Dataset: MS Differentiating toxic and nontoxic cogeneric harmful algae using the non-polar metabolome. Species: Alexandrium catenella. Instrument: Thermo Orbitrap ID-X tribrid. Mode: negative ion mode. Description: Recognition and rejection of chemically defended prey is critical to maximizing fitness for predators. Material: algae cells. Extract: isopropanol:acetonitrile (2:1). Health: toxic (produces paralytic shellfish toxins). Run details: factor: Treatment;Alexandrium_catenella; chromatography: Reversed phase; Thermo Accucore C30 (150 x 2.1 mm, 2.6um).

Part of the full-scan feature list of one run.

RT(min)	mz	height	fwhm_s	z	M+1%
1.16	525.239	1.1e5	8	-	-
1.16	574.038	1.0e5	8	-	-
1.17	309.153	2.9e5	17	-	-
1.17	441.192	1.3e5	13	1	28
1.17	710.306	1.1e5	7	-	-
1.17	419.032	9.7e4	4	-	-
1.18	499.172	6.0e5	9	1	27
1.18	546.021	1.0e5	7	-	-
1.20	421.155	4.5e5	9	1	23
1.20	545.163	1.3e5	8	-	-
1.20	194.082	9.5e4	12	-	-
1.21	759.216	2.2e5	13	-	-
1.21	263.166	1.5e5	7	-	-
1.21	289.181	1.5e5	9	1	28
1.21	1051.707	1.3e5	6	1	71
1.23	671.328	3.3e5	7	1	42
1.23	709.302	2.2e5	9	-	-
1.24	785.322	3.5e5	9	1	37
1.24	590.250	1.8e5	5	1	41
1.24	831.312	1.6e5	8	1	44
1.25	249.150	2.4e5	7	-	-
1.25	1392.690	1.1e5	4	-	-
1.25	395.199	1.0e5	10	-	-
1.25	339.217	1.0e5	4	-	-
1.25	1114.712	5.9e5	6	1	39
1.25	699.158	5.6e5	15	-	-
1.25	313.239	2.8e5	14	1	25
1.25	360.275	2.7e5	8	-	-
1.25	173.436	1.1e5	6	-	-
1.26	673.344	4.8e5	9	-	-
1.26	311.223	1.8e5	18	-	-
1.26	969.489	1.7e5	6	1	56
1.26	787.325	1.6e5	7	-	-
1.26	1103.680	1.1e5	6	1	77
1.26	305.176	1.0e5	8	-	-
1.27	723.375	2.5e5	13	1	53
1.27	293.140	2.1e5	8	-	-
1.27	1391.686	1.4e5	5	-	-
1.27	834.330	1.3e5	8	-	-
1.27	821.321	9.7e4	13	-	-
